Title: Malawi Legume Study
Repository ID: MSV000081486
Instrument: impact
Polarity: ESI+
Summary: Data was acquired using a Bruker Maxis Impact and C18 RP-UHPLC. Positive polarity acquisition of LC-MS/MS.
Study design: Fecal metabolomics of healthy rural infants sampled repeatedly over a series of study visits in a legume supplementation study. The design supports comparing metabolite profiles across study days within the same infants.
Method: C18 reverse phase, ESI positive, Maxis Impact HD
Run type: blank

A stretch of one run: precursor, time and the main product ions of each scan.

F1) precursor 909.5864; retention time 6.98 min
87.044 12, 127.041 6, 145.085 5, 197.195 6, 226.120 6, 227.130 4, 264.274 8, 266.052 5, 317.738 4, 443.339 6, 494.991 5, 520.138 7, 534.821 5, 593.283 5, 734.054 5, 840.782 5, 863.580 7, 864.579 5, 870.550 6, 905.639 5, 906.651 6, 909.579 100

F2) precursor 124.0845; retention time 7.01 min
83.060 2, 124.088 100

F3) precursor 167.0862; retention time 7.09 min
84.962 17, 120.086 9, 123.102 7, 124.088 100, 125.080 36, 125.986 6, 126.064 13, 144.006 6, 148.087 14, 150.068 19

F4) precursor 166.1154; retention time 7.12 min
84.045 7, 112.090 8, 120.075 6, 124.089 100, 125.077 23, 125.964 6, 149.069 6, 151.015 10

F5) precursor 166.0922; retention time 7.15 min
81.047 7, 82.027 9, 100.001 15, 121.971 5, 123.090 8, 124.088 100, 125.084 10, 148.090 9, 150.064 10, 162.005 5

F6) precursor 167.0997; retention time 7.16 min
84.044 5, 84.957 12, 124.088 100, 125.084 12, 125.930 7, 150.069 34, 152.006 8

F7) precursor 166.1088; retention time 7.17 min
80.947 12, 108.010 24, 120.079 9, 123.089 9, 124.089 100, 125.076 25, 126.074 14, 143.994 8, 150.067 10, 151.013 13

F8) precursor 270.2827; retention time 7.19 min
94.075 7, 149.082 9, 159.031 7, 161.926 6, 183.026 5, 209.188 9, 215.118 10, 231.148 5, 250.990 5, 254.253 6, 255.161 6, 270.283 100

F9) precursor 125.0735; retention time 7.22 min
83.058 100, 84.042 84, 84.957 35, 85.027 43, 86.045 37

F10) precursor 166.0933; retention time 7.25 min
81.045 4, 84.956 9, 95.052 4, 102.960 4, 107.060 15, 124.088 100, 125.062 4, 125.091 6, 138.106 7, 148.065 4, 148.087 7, 150.073 5, 166.096 82

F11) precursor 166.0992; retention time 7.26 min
102.974 4, 107.058 4, 109.068 5, 119.062 6, 124.088 73, 125.073 4, 125.988 3, 148.088 5, 166.100 100

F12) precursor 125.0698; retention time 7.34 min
82.059 79, 108.039 100

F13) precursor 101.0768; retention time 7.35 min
98.007 68, 99.007 100

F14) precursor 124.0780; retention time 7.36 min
83.062 86, 84.047 42, 101.948 46, 107.062 100

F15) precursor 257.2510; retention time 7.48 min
81.069 2, 85.103 2, 90.063 3, 95.081 3, 97.107 3, 103.076 6, 121.083 3, 126.138 2, 129.077 4, 135.122 3, 139.141 4, 159.144 3, 174.104 3, 177.163 5, 187.166 3, 191.168 3, 211.100 3, 216.209 3, 219.223 4, 239.237 3, 247.221 4, 257.251 100

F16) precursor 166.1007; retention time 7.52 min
85.040 4, 124.088 100, 125.084 13, 148.092 5, 166.098 92

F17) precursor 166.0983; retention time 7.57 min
81.042 5, 83.061 2, 84.047 4, 85.040 2, 108.006 4, 124.068 2, 124.089 69, 125.073 7, 126.073 2, 132.961 3, 148.093 3, 166.099 100

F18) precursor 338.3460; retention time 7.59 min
112.077 14, 114.093 18, 137.085 14, 156.138 13, 162.076 30, 166.050 15, 198.995 13, 237.116 19, 254.139 14, 256.185 18, 266.909 18, 268.136 29, 310.220 18, 317.276 14, 332.066 21, 338.343 100

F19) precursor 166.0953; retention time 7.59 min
81.042 4, 83.057 4, 84.043 9, 85.043 8, 107.064 8, 122.073 4, 124.088 100, 125.074 18, 148.088 12, 149.069 6

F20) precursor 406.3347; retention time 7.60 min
87.975 4, 123.087 11, 125.001 7, 133.086 5, 183.093 7, 184.076 13, 184.893 10, 192.015 9, 206.893 8, 235.932 6, 260.961 8, 264.275 7, 337.106 8, 360.235 8, 360.322 8, 360.856 5, 371.083 6, 406.336 100

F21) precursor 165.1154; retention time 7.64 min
99.047 10, 120.981 5, 122.104 5, 124.089 100, 124.947 6, 125.087 14, 146.061 4, 165.115 48

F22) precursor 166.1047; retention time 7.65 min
80.945 5, 84.047 6, 107.023 5, 124.088 100, 125.072 11, 125.087 10

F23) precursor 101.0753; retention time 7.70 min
83.085 8, 88.020 9, 89.014 11, 101.072 100

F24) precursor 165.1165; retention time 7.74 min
107.061 6, 108.071 6, 124.065 13, 124.088 100, 125.046 10, 125.076 15, 148.080 6, 149.070 6, 165.115 26

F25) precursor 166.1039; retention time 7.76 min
81.061 3, 82.065 5, 84.045 5, 85.030 5, 107.065 4, 115.965 3, 124.066 4, 124.089 100, 125.071 12, 125.093 4, 126.073 3, 148.088 9, 166.101 71

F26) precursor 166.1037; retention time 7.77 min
80.952 3, 81.043 4, 82.024 4, 107.061 9, 124.089 89, 125.079 8, 149.086 5, 166.100 100

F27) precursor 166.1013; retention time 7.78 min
83.060 4, 84.045 3, 84.961 4, 85.032 3, 124.088 75, 125.074 5, 125.089 9, 134.986 3, 148.091 2, 166.100 100

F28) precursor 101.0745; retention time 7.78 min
83.086 14, 88.025 5, 98.007 7, 101.072 100

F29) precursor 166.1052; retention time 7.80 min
80.940 8, 83.059 4, 84.042 8, 96.053 6, 107.062 8, 124.069 5, 124.090 100, 125.071 12, 125.091 18, 126.099 5, 148.090 5, 149.023 7, 149.078 4, 151.046 4

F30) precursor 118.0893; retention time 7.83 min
100.115 6, 107.907 6, 118.088 100

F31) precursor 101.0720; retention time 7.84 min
83.086 6, 89.002 6, 101.073 100

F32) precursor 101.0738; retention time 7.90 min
83.086 4, 98.008 3, 101.072 100

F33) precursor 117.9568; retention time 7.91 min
76.936 51, 93.960 51, 100.113 100

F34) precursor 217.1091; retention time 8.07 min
90.977 7, 133.932 6, 135.081 6, 217.110 100

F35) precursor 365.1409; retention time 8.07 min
80.948 12, 90.981 6, 101.070 6, 125.022 5, 133.101 6, 146.099 6, 158.972 11, 175.164 6, 177.169 6, 184.897 18, 226.961 8, 227.043 7, 229.015 7, 252.883 11, 255.104 6, 285.299 5, 299.113 6, 329.147 6, 363.178 13, 365.144 100

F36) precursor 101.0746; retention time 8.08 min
100.073 4, 100.112 13, 101.071 100

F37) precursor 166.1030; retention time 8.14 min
82.064 3, 84.046 5, 84.935 3, 107.040 3, 107.062 3, 124.088 78, 125.074 11, 126.076 3, 127.052 2, 148.088 16, 150.066 3, 166.099 100

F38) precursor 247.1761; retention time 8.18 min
107.966 5, 124.088 100, 149.112 4, 158.107 7, 164.092 5, 165.122 12, 188.102 5, 189.087 7, 198.136 9, 205.197 4, 206.144 5, 221.158 5, 230.144 6

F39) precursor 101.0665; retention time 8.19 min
83.085 100

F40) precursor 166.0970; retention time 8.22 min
81.041 8, 84.044 7, 124.065 5, 124.090 100, 125.079 14, 125.089 16, 148.091 7, 149.075 6, 149.098 3

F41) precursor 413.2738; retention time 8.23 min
95.086 5, 136.082 6, 150.999 4, 165.092 4, 178.002 6, 184.078 6, 184.893 6, 189.016 6, 216.906 5, 218.924 6, 225.076 7, 244.159 4, 253.985 6, 271.163 4, 271.942 4, 285.172 4, 288.942 6, 335.344 6, 337.139 5, 369.941 5, 411.354 4, 413.272 100

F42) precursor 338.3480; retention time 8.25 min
80.948 16, 81.072 11, 97.103 18, 101.067 12, 153.119 12, 170.156 25, 177.167 16, 197.062 13, 223.073 16, 269.081 10, 303.230 11, 303.314 19, 312.924 11, 336.202 29, 338.347 100

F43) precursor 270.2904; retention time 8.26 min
85.100 39, 201.079 38, 211.052 50, 228.219 30, 229.154 30, 230.146 100, 240.128 61, 242.994 34, 252.013 57

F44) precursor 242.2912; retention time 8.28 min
124.090 5, 126.033 7, 133.032 8, 153.099 5, 184.895 11, 186.110 4, 226.215 6, 240.127 5, 242.290 100

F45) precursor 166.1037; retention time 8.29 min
83.061 3, 84.043 9, 107.062 5, 124.089 85, 125.074 10, 147.056 3, 148.093 3, 149.089 3, 150.072 5, 151.076 4, 166.101 100

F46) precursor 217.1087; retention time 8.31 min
80.949 7, 148.936 5, 159.072 9, 187.099 7, 200.125 13, 217.107 100

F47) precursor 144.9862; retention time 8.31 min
86.098 5, 102.069 4, 121.969 100, 122.973 4, 123.968 6, 128.073 4, 131.965 10, 144.983 11

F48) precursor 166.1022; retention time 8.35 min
107.059 5, 109.075 3, 124.090 94, 125.074 6, 125.088 10, 148.090 22, 151.017 3, 166.100 100

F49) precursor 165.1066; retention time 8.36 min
83.059 7, 84.042 9, 107.066 4, 124.089 100, 125.073 25, 125.972 5, 147.078 4, 147.095 5, 148.089 21

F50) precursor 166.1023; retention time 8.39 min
124.090 76, 125.094 7, 148.091 9, 149.162 2, 151.012 2, 151.067 2, 166.101 100

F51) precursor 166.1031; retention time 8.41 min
81.044 3, 83.053 2, 84.959 2, 107.061 6, 123.093 2, 124.089 58, 125.055 2, 125.074 4, 148.079 2, 149.108 3, 150.072 3, 151.012 3, 166.102 100

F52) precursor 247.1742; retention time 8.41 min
107.962 5, 124.062 5, 124.089 100, 125.088 10, 148.115 3, 166.126 3, 187.044 4, 202.128 4, 206.097 4, 206.154 5, 211.069 5, 230.144 3, 232.121 5, 247.174 18

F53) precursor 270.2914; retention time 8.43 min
99.119 38, 102.095 35, 145.015 36, 153.093 30, 168.043 30, 184.886 27, 187.103 25, 211.050 38, 213.219 35, 214.115 23, 229.114 21, 230.145 100, 230.292 36, 231.153 27, 251.166 27, 254.136 29

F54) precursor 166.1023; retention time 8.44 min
83.062 3, 84.042 5, 95.084 2, 107.062 2, 122.073 3, 124.089 50, 125.075 7, 147.096 2, 148.089 3, 166.101 100

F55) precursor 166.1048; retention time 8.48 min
83.063 2, 108.033 2, 123.095 3, 124.089 66, 125.069 4, 148.089 8, 150.062 3, 151.016 3, 166.102 100

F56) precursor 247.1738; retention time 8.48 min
104.013 6, 124.090 100, 125.090 10, 147.120 7, 148.088 9, 149.097 5, 164.146 4, 185.896 5, 188.112 5, 189.085 5, 205.085 8, 205.113 4, 206.143 16, 207.157 8, 239.911 5, 247.171 29

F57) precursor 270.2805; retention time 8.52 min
122.080 6, 148.086 13, 149.096 7, 152.012 7, 189.114 24, 190.113 9, 197.091 8, 230.140 16, 231.113 6, 253.123 6, 270.278 100

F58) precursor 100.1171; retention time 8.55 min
97.003 100

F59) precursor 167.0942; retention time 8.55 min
84.047 4, 84.956 5, 124.086 100, 125.085 19, 126.068 5, 143.995 5, 149.080 5, 150.063 4, 151.019 5, 152.007 5, 152.035 7, 162.001 3

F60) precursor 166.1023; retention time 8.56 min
84.040 4, 84.060 3, 107.069 3, 124.064 3, 124.087 100, 125.083 6, 148.081 6, 149.093 3, 151.020 4

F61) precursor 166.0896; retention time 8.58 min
84.043 6, 107.060 6, 124.087 100, 125.074 6, 125.094 4, 148.089 8

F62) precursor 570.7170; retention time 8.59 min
81.031 11, 99.043 17, 117.088 14, 170.966 11, 216.145 11, 244.173 11, 251.020 12, 267.180 10, 268.948 11, 302.824 14, 336.934 10, 383.817 14, 387.114 11, 387.246 10, 402.723 11, 442.923 10, 509.318 17, 527.705 12, 567.590 13, 568.415 13, 568.572 41, 570.719 100

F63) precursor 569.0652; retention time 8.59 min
85.096 55, 90.976 82, 119.085 55, 128.107 53, 147.002 49, 157.107 63, 184.891 75, 215.151 84, 226.953 77, 228.891 51, 240.855 53, 280.266 51, 282.277 98, 284.820 100, 302.205 57, 332.973 55, 362.929 67, 378.132 53, 389.905 51, 445.278 65, 566.578 77, 566.716 57
